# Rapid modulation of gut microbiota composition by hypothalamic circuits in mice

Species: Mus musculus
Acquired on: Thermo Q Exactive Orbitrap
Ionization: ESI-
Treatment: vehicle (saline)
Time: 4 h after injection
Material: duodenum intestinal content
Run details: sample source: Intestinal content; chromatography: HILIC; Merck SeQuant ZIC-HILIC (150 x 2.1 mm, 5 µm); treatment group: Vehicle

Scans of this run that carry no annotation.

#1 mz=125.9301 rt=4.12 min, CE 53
* [66.974] 34
* [70.090] 32
* [91.990] 41
* [125.930] 100

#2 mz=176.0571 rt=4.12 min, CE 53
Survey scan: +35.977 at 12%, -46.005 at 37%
* [58.070] 58
* [63.076] 54
* [91.990] 100
* [97.892] 61
* [102.057] 78
* [125.060] 60

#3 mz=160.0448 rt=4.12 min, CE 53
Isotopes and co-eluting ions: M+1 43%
* [61.868] 85
* [83.397] 92
* [83.779] 76
* [91.989] 100
* [110.084] 89
* [118.413] 98
* [120.333] 80
* [127.414] 84

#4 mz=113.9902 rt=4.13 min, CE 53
* [58.235] 38
* [68.034] 48
* [68.996] 69
* [69.999] 100
* [105.275] 58

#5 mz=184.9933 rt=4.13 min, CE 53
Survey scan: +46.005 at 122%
* [52.021] 28
* [68.996] 100
* [90.979] 36
* [91.989] 65

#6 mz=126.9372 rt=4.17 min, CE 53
* [60.231] 17
* [62.482] 18
* [62.612] 17
* [71.498] 19
* [75.335] 19
* [82.947] 100
* [100.154] 23
* [120.203] 20

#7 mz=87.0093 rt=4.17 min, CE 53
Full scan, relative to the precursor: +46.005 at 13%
* [54.926] 67
* [63.750] 57
* [66.010] 73
* [67.582] 70
* [87.009] 100

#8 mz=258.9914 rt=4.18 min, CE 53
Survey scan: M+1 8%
* [55.927] 11
* [87.961] 14
* [91.989] 43
* [103.078] 14
* [134.039] 46
* [135.046] 100
* [179.037] 22

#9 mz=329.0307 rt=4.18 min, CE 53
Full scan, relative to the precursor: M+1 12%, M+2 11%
* [79.954] 16
* [79.958] 100
* [91.993] 42
* [124.008] 25
* [145.965] 20
* [159.037] 17
* [317.865] 20

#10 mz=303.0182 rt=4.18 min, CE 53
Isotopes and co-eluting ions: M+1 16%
* [53.020] 20
* [91.993] 100
* [93.036] 58
* [121.031] 49

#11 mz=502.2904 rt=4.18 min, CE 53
* [70.883] 19
* [81.954] 90
* [81.962] 22
* [91.993] 80
* [96.949] 20
* [237.019] 23
* [502.292] 100

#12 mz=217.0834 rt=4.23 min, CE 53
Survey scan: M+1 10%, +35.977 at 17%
* [51.978] 35
* [75.037] 39
* [91.991] 100
* [95.982] 54
* [101.073] 67
* [158.815] 42
* [160.846] 40

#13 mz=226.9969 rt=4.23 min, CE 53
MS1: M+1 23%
* [51.042] 20
* [91.990] 100
* [158.970] 24
* [164.192] 28

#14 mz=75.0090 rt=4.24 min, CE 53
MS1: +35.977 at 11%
* [50.112] 20
* [51.887] 22
* [56.045] 26
* [62.792] 21
* [64.038] 23
* [66.569] 24
* [67.190] 23
* [75.009] 100

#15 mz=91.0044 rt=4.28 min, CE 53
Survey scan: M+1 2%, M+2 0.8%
* [57.233] 91
* [59.627] 100
* [60.565] 87
* [62.688] 84
* [65.047] 91
* [86.720] 98

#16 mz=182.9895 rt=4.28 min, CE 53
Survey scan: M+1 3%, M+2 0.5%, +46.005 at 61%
* [68.996] 100
* [112.987] 25

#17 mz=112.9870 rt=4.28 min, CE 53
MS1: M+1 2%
* [68.996] 100
* [112.987] 3

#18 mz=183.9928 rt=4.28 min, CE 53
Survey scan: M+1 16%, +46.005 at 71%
* [68.996] 100
* [69.999] 47
* [90.859] 6
* [91.991] 6
* [112.987] 10
* [113.990] 28
* [148.182] 6

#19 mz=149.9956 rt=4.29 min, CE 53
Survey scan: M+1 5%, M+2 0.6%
* [55.293] 91
* [60.264] 86
* [107.517] 100
* [130.748] 99
* [141.673] 97

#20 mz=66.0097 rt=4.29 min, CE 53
* [51.705] 2
* [55.433] 2
* [66.010] 100

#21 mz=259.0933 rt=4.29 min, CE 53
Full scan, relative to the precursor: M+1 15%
* [54.431] 69
* [68.110] 66
* [85.228] 80
* [91.991] 81
* [125.704] 65
* [128.795] 73
* [132.810] 85
* [135.046] 98
* [232.292] 100

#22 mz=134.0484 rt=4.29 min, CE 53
* [52.852] 53
* [58.675] 54
* [60.398] 61
* [63.389] 52
* [73.359] 56
* [134.049] 100

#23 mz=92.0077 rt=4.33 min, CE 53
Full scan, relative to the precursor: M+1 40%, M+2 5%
* [55.132] 69
* [57.787] 81
* [62.042] 100
* [67.160] 80
* [67.567] 74
* [71.689] 83
* [73.763] 75

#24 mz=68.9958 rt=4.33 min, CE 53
* [50.769] 74
* [52.985] 78
* [62.614] 77
* [63.856] 82
* [64.054] 100

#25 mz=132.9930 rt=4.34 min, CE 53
* [68.996] 100
* [112.987] 10
* [113.154] 7

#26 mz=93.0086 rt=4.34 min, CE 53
* [52.955] 30
* [64.007] 47
* [65.015] 97
* [65.999] 37
* [93.010] 100

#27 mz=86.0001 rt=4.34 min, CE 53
* [71.890] 9
* [86.000] 100

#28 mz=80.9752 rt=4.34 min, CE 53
* [60.367] 100

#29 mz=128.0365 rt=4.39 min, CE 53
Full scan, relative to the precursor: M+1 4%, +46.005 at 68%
* [91.990] 34
* [95.007] 18
* [112.011] 24
* [128.037] 100

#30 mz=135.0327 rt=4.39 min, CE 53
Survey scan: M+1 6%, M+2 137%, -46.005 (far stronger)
* [54.077] 11
* [65.015] 31
* [66.010] 24
* [80.035] 11
* [89.025] 24
* [91.988] 17
* [91.993] 29
* [92.026] 100
* [135.033] 62

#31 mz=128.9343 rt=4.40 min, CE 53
* [55.147] 29
* [56.415] 31
* [56.520] 30
* [77.796] 32
* [78.211] 33
* [83.329] 32
* [84.944] 81
* [89.453] 35
* [91.992] 100
* [96.884] 29
* [100.479] 33
* [104.343] 31
* [106.753] 30

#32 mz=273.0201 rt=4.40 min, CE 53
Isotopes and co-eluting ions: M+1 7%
* [68.996] 100
* [69.164] 24
* [77.752] 24
* [85.577] 26
* [91.988] 40
* [91.993] 61
* [107.632] 28
* [153.514] 27
* [183.358] 28

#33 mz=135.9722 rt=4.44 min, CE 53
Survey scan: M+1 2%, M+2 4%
* [56.969] 5
* [65.015] 9
* [66.018] 8
* [79.958] 7
* [80.966] 14
* [91.987] 12
* [91.993] 26
* [92.026] 12
* [93.024] 9
* [93.030] 45
* [123.936] 6
* [135.972] 100

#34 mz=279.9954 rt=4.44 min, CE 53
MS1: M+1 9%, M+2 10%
* [54.004] 5
* [60.969] 5
* [61.988] 22
* [63.962] 16
* [78.986] 7
* [79.958] 100
* [92.051] 37
* [101.073] 5
* [108.047] 8
* [120.047] 43
* [136.041] 7
* [150.978] 7
* [200.004] 34
* [279.996] 17

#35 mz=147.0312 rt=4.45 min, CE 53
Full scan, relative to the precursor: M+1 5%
* [57.034] 44
* [85.030] 61
* [91.990] 72
* [103.041] 44
* [118.971] 39
* [129.021] 100
* [147.032] 69

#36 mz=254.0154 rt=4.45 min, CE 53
* [61.988] 100
* [66.076] 7
* [74.894] 7
* [91.989] 9

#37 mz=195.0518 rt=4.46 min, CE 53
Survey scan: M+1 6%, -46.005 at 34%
* [50.560] 75
* [59.014] 100
* [67.304] 82
* [69.632] 72
* [168.097] 70

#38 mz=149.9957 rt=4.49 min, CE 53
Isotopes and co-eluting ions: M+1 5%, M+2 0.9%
* [54.905] 32
* [54.907] 28
* [106.007] 48
* [149.996] 100

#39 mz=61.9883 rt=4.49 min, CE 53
* [61.988] 100

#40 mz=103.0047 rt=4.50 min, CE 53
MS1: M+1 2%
* [59.014] 100
* [61.988] 8
* [79.918] 5
* [91.989] 5
* [94.896] 5
* [103.005] 9

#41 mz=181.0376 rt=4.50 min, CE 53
* [63.962] 4
* [65.015] 32
* [66.010] 10
* [76.971] 55
* [79.958] 42
* [80.966] 11
* [91.990] 28
* [92.026] 100
* [120.961] 32
* [135.033] 67
* [162.972] 9

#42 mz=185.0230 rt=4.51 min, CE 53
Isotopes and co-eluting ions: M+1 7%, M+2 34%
* [67.347] 27
* [68.996] 100
* [70.980] 35
* [88.629] 34
* [91.989] 30
* [135.765] 33

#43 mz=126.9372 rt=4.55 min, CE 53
* [51.968] 7
* [82.947] 100
* [87.101] 9

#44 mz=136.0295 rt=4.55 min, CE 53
* [65.015] 34
* [66.010] 11
* [66.018] 40
* [67.007] 3
* [67.013] 9
* [79.958] 3
* [80.966] 4
* [91.994] 15
* [92.026] 32
* [93.023] 27
* [93.030] 100

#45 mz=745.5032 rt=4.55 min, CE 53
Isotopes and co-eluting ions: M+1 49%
* [78.960] 100
* [91.990] 25
* [255.235] 9
* [279.232] 16
* [560.990] 6
* [745.507] 30

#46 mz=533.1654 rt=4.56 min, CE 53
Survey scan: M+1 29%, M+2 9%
* [59.014] 44
* [70.007] 19
* [71.014] 29
* [83.014] 37
* [85.030] 32
* [87.009] 31
* [93.036] 37
* [136.018] 68
* [264.782] 29
* [342.904] 28
* [533.166] 100

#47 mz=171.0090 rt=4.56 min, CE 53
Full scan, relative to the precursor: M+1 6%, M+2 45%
* [65.015] 19
* [89.928] 17
* [92.026] 93
* [135.033] 100

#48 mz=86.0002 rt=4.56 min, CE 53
* [50.361] 75
* [50.718] 96
* [58.386] 80
* [73.857] 91
* [82.989] 100

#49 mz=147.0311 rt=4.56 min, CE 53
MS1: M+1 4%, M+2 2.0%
* [59.014] 82
* [63.238] 48
* [71.014] 100
* [75.764] 57
* [81.201] 53
* [88.894] 62
* [112.814] 54

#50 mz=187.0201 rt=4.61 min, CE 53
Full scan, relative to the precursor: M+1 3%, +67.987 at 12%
* [58.030] 100
* [91.988] 47
* [112.936] 42
* [154.869] 44

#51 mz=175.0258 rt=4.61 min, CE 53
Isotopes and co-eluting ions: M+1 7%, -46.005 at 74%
* [87.009] 100
* [88.041] 50
* [112.012] 63
* [156.065] 47
